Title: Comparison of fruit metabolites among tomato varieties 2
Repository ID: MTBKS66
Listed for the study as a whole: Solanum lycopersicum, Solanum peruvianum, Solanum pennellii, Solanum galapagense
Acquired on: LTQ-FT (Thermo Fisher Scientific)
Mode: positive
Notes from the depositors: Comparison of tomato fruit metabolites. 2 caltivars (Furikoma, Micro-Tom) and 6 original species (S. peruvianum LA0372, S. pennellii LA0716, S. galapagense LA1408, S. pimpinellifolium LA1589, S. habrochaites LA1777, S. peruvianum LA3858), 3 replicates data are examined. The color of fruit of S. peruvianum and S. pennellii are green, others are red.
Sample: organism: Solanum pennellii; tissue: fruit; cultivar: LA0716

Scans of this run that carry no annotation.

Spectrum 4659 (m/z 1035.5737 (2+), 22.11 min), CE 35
strong (>30%): 1017.5159
medium (5-30%): 903.5924 1016.5197
weak (<5%): 398.3799 416.4077 417.3933 579.4462 1018.4146

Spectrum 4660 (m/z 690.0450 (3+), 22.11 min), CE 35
strong (>30%): 258.1295 616.7751 629.2684 630.4590

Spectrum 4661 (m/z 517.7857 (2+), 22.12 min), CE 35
strong (>30%): 355.2345 460.3084
medium (5-30%): 256.5414 503.1238

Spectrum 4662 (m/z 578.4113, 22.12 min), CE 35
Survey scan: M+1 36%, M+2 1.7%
strong (>30%): 560.4252
medium (5-30%): 255.2980
weak (<5%): 273.2485 561.4095

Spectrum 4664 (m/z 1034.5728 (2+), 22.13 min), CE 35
strong (>30%): 1016.5105
weak (<5%): 398.3938 416.4213 578.4822 902.4738 1017.4385

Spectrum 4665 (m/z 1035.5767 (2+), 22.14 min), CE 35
strong (>30%): 1017.5382
medium (5-30%): 1016.7539
weak (<5%): 399.5054 416.4207 417.4893 579.5271 903.5414 1018.4939

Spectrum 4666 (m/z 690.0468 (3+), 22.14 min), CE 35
strong (>30%): 590.4854 629.6950 630.5475 673.0533
medium (5-30%): 559.6795

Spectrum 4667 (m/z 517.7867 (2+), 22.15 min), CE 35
strong (>30%): 273.0408 356.4652 458.4938 560.5538

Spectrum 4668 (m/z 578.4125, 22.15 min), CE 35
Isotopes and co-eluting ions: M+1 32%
strong (>30%): 560.4260
medium (5-30%): 255.2120
weak (<5%): 561.4668

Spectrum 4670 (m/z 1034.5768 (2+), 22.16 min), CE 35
strong (>30%): 1016.5155
weak (<5%): 398.3746 416.4425 578.4314 902.3875 1017.4900

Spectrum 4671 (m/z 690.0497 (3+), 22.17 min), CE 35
strong (>30%): 255.3115 478.3378 562.4096 672.4147

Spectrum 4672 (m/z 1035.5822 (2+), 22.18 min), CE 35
strong (>30%): 1016.9551 1017.5747
medium (5-30%): 903.5552
weak (<5%): 398.4352 416.3828 417.4390 579.4785 1018.5209

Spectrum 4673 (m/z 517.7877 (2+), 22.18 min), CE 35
strong (>30%): 273.2028 1016.2411
medium (5-30%): 356.6956

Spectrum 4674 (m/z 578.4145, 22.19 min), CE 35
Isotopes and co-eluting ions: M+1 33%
strong (>30%): 560.4279
medium (5-30%): 255.2903 561.3587

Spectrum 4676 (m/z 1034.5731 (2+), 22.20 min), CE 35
strong (>30%): 1016.5067
medium (5-30%): 416.4337 902.5001
weak (<5%): 398.3955 578.5371 1017.5847

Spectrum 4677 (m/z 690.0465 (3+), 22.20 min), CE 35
strong (>30%): 379.3373 604.3154 629.7000
medium (5-30%): 289.1151 562.4727

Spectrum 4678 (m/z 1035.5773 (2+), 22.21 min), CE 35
strong (>30%): 1017.4609
weak (<5%): 399.3440 416.3390 417.4718 578.3889 579.4828 903.5175 1018.6232

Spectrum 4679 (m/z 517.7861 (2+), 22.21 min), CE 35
strong (>30%): 458.1920 461.2906 476.5380 1017.7214

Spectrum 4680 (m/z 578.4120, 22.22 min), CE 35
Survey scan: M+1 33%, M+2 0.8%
strong (>30%): 560.3947
medium (5-30%): 255.3137
weak (<5%): 561.4975

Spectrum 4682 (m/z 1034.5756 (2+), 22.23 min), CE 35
strong (>30%): 1016.5441
medium (5-30%): 416.4650 902.5699
weak (<5%): 398.4805 578.4033 1017.5869

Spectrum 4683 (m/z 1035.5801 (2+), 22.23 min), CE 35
strong (>30%): 1017.4712
medium (5-30%): 903.5763
weak (<5%): 398.4623 399.4355 416.4029 417.5049 579.5750 873.5295 1018.5969

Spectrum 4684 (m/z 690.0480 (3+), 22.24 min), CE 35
strong (>30%): 226.1915 255.3494 456.1313 558.7438 588.5059 629.5217 663.2036
medium (5-30%): 630.7765 672.5581

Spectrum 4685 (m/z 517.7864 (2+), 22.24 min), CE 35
strong (>30%): 173.3729 282.1769 356.5076 357.1445 513.3423
medium (5-30%): 355.4940 490.1927

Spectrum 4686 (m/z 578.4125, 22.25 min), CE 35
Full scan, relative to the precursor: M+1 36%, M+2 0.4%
strong (>30%): 560.4205
medium (5-30%): 255.2100 561.5035

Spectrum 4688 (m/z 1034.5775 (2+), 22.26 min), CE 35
strong (>30%): 1016.5503
medium (5-30%): 416.3936 902.6094
weak (<5%): 398.4996 578.4178 872.5516 1017.4817

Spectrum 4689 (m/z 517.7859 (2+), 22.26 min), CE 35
strong (>30%): 356.5909 365.2403 489.3896
medium (5-30%): 338.2113 357.2889 499.2515 502.2929

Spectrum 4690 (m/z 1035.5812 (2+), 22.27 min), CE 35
strong (>30%): 1017.4244
weak (<5%): 398.4064 416.3930 417.3471 578.5103 579.5828 873.6035 903.5051 1018.5079

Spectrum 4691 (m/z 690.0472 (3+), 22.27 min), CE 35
strong (>30%): 566.0807 590.7575 629.7603 673.8727

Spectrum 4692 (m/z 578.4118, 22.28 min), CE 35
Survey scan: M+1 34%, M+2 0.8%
strong (>30%): 560.3910
medium (5-30%): 255.2898 561.3296

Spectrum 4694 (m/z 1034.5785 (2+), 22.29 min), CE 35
strong (>30%): 1016.5027
medium (5-30%): 416.4673 902.4618
weak (<5%): 398.3733 560.4852 578.5201 1017.5452

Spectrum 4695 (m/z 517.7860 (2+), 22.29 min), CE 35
strong (>30%): 355.3884 499.2818
medium (5-30%): 273.2081 356.4677 457.3209 489.2045 490.9588

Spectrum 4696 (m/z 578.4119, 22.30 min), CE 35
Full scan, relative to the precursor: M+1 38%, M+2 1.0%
strong (>30%): 560.4192
medium (5-30%): 255.2356 561.4991

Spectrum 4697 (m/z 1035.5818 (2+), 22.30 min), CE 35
strong (>30%): 1017.5740
medium (5-30%): 416.3453 417.4532 903.4091 1016.8860
weak (<5%): 398.4340 399.5206 578.5536 579.4745 1018.4525

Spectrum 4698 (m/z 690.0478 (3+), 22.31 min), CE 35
strong (>30%): 368.8640 494.9610 630.5104 672.5295
medium (5-30%): 528.6343 558.4677

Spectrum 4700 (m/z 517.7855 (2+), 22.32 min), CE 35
strong (>30%): 356.3781 499.1313 500.4566
medium (5-30%): 219.9658 253.4303 336.9397 337.5536 472.2305 485.0468 487.0594

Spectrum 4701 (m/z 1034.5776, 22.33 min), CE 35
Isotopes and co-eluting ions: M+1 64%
strong (>30%): 1016.4941
medium (5-30%): 398.3991 416.3486 902.5458
weak (<5%): 578.4257 872.5161 1017.5630

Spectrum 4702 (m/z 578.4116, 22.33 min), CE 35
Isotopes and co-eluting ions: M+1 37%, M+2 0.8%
strong (>30%): 560.4393
medium (5-30%): 255.2500 561.3961

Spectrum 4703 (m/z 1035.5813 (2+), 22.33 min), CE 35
strong (>30%): 1017.4941
medium (5-30%): 903.6152
weak (<5%): 398.4022 399.4777 416.4454 417.4935 579.4738 1018.5872

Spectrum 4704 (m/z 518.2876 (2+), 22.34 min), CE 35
strong (>30%): 355.2399 356.2736 456.5222 481.4232
medium (5-30%): 159.2018 164.0100 176.2124 189.2197 281.3128 367.3243 430.6679 448.4020 457.1239 462.5341 476.4702 489.2960 503.0423 504.5660

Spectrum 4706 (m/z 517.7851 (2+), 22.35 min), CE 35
strong (>30%): 283.1659 355.3817 367.5214 460.0625 461.2711 499.4329 503.2500
medium (5-30%): 282.3622 284.5104 295.5682 305.5206 341.3497 372.7102 414.1237 430.2937 456.4823 474.2094 501.2311

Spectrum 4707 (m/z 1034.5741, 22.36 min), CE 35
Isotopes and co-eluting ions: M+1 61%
strong (>30%): 1016.5444
medium (5-30%): 416.4980 578.4287 902.4468

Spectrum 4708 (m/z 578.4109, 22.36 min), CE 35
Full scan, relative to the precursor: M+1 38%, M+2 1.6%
strong (>30%): 560.4359
medium (5-30%): 255.2357
weak (<5%): 561.3428

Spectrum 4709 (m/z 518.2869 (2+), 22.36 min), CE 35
strong (>30%): 356.3310 430.3850 458.2717 503.5046
medium (5-30%): 163.2986 269.2089 273.3916 298.0360 338.5280 339.3913 354.4340 383.3168 398.2624 409.3017 462.3365 488.3469 493.0047 499.4057

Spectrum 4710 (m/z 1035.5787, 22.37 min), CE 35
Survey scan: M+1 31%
strong (>30%): 1017.5281
medium (5-30%): 416.3655 417.4678 903.5216 1016.8951
weak (<5%): 398.3784 399.4713 579.5276 873.5880 1018.5325

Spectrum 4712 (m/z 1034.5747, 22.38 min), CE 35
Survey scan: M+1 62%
strong (>30%): 1016.4714
medium (5-30%): 416.3735
weak (<5%): 398.3439 578.3958 902.5530 1017.5304

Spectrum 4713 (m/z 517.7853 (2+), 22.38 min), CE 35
strong (>30%): 499.1386
medium (5-30%): 293.2690 319.3688 355.4199 357.3618 383.6927 401.2303 430.2705 436.5782 457.2537 461.1422 474.1785 572.3651 871.6250
weak (<5%): 343.2903 423.5132 458.5592 500.3098

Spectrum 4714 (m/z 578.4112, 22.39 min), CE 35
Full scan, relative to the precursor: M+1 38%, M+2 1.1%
strong (>30%): 560.4235
medium (5-30%): 255.2615
weak (<5%): 561.4049

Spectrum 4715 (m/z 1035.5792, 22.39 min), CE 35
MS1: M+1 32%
strong (>30%): 1017.5054
medium (5-30%): 417.4349 903.5271
weak (<5%): 398.4594 399.3916 416.3732 578.5067 579.4951 873.5671

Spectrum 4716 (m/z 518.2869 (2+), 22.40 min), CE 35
strong (>30%): 430.4158 458.4150 489.4879 500.4346
medium (5-30%): 273.0392 296.5026 356.2294 383.3732 390.6674 412.5244 437.1548 444.0614 454.0381 473.1818 491.5886 493.3682 503.7638 536.8956

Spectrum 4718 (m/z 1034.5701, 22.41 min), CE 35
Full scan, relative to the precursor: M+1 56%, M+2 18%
strong (>30%): 1016.5592
medium (5-30%): 416.3785 578.4861 902.5602
weak (<5%): 398.3131 560.4590 872.3615 1017.6268

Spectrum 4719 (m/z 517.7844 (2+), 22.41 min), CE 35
strong (>30%): 355.4094 357.3062 386.2684 474.2529 489.1103 498.6931 499.3011
medium (5-30%): 163.2924 201.2716 337.0071 343.2133 356.4951 426.1979 436.2151 453.1270 457.1427 458.0734 508.1674

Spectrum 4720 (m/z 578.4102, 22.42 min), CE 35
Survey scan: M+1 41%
strong (>30%): 560.4471
medium (5-30%): 255.1953
weak (<5%): 561.4089

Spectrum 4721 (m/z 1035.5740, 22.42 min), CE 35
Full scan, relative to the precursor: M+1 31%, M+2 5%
strong (>30%): 1017.4918
medium (5-30%): 903.5148
weak (<5%): 416.3839 417.4739 578.5402 579.4233 873.5354 1018.4993

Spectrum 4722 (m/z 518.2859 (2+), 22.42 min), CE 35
strong (>30%): 358.3055 429.4145 430.3710 432.3915 449.3248 456.8851 465.9450 490.1529 492.3912 499.7301
medium (5-30%): 164.9713 324.1584 336.2869 355.4424 444.0387 447.9836 486.2740 503.0338

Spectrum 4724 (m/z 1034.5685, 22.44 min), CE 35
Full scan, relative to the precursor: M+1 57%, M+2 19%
strong (>30%): 1016.4719
medium (5-30%): 416.4560 578.4117 902.4724
weak (<5%): 398.3793 560.5190 872.4574 1017.5403

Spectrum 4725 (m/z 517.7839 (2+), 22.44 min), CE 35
strong (>30%): 293.3375 355.0968 379.1596 428.2267 499.3582
medium (5-30%): 155.3777 175.1462 246.3153 397.2647 402.8511 415.6836 420.0281 430.3256 452.8483 457.1500 458.0999 501.2003 620.5511

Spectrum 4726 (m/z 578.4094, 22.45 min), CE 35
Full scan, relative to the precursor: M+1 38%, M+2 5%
strong (>30%): 560.4365
medium (5-30%): 255.2545 561.4495

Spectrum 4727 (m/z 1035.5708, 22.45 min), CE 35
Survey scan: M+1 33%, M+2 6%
strong (>30%): 1017.5005
weak (<5%): 399.3994 416.4962 417.5124 578.4852 579.4921 903.5469

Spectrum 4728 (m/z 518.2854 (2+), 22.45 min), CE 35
strong (>30%): 239.9803 293.1360 355.8079 383.7724 446.0580 453.3146 458.7314 461.3361 472.1696 486.0708 490.3666 497.4692 500.5339 503.4891 874.3474
medium (5-30%): 262.7455 394.1841 430.1494

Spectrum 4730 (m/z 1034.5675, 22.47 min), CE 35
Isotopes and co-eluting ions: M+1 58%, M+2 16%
strong (>30%): 1016.5117
medium (5-30%): 416.4474 902.4471
weak (<5%): 398.4399 578.5072 1017.5812

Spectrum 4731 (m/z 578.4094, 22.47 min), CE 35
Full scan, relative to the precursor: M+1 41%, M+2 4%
strong (>30%): 560.4402
medium (5-30%): 255.2483 561.4492

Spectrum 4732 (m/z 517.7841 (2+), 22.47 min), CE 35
strong (>30%): 355.1058 488.2328 499.1125 500.1396
medium (5-30%): 163.1311 254.2479 282.4830 343.4100 345.3972 356.6408 390.4017 405.0535 416.2683 429.3137 452.2483 455.3519 458.3145 852.0339

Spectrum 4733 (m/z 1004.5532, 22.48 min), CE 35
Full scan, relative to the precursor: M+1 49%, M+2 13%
strong (>30%): 986.4689
medium (5-30%): 416.4514 872.4326
weak (<5%): 398.3622 560.3707 578.3557 842.3665 987.6234

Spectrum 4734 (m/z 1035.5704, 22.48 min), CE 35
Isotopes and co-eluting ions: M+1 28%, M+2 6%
strong (>30%): 1017.5759
weak (<5%): 398.4567 416.3909 417.3853 578.4445 579.4479 903.6373

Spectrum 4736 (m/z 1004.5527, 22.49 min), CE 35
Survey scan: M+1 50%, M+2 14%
strong (>30%): 986.5083
medium (5-30%): 416.3494 872.4562 987.4548
weak (<5%): 398.3563 578.5251 842.5262

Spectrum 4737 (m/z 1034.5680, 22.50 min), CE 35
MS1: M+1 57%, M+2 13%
strong (>30%): 1016.4695
medium (5-30%): 416.5086 578.4235 902.4536
weak (<5%): 380.3997 398.3987 1017.5352

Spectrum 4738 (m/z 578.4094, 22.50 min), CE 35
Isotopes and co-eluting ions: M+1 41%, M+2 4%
strong (>30%): 560.4464
medium (5-30%): 255.2100
weak (<5%): 561.3693

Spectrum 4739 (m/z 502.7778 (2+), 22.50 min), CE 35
strong (>30%): 163.1423 164.0498 320.2337 321.2752 322.1637 414.1014 443.2434 484.0590 485.2622
medium (5-30%): 165.1504 236.4764 293.2646 323.0059 392.1263 412.5219 456.7892 457.4977 459.2921

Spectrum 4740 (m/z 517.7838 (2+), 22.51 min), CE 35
strong (>30%): 499.1409 500.4659
medium (5-30%): 188.0953 211.0154 240.2163 324.8997 339.2966 355.1393 365.4633 379.8150 417.9080 452.6478 453.3715 457.1230 467.7628 474.0044 488.3604 509.2921

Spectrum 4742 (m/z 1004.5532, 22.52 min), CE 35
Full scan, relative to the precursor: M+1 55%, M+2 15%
strong (>30%): 986.4913
medium (5-30%): 416.3822 872.5232 987.4846
weak (<5%): 398.3093 578.4281 842.5428

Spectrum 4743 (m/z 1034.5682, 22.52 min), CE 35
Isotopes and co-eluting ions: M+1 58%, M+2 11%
strong (>30%): 1016.4722
medium (5-30%): 416.4556 902.5162
weak (<5%): 398.4236 560.4410 578.4630 872.4301

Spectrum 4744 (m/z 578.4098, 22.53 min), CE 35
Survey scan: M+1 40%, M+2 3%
strong (>30%): 560.4209
medium (5-30%): 255.2472
weak (<5%): 561.5281

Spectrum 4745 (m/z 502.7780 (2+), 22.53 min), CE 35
strong (>30%): 162.9257 164.1704 322.1304 456.2263 484.3243 485.2033
medium (5-30%): 177.0658 196.5634 270.2090 287.3441 313.0545 321.1218 370.9760 393.3139 397.0718 442.3253 470.5015 730.3594

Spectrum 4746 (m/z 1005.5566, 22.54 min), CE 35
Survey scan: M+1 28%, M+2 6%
strong (>30%): 986.5293 987.4700
medium (5-30%): 398.3918 416.4394 872.5298
weak (<5%): 417.4853 578.4994 842.5173 873.5819 988.4408
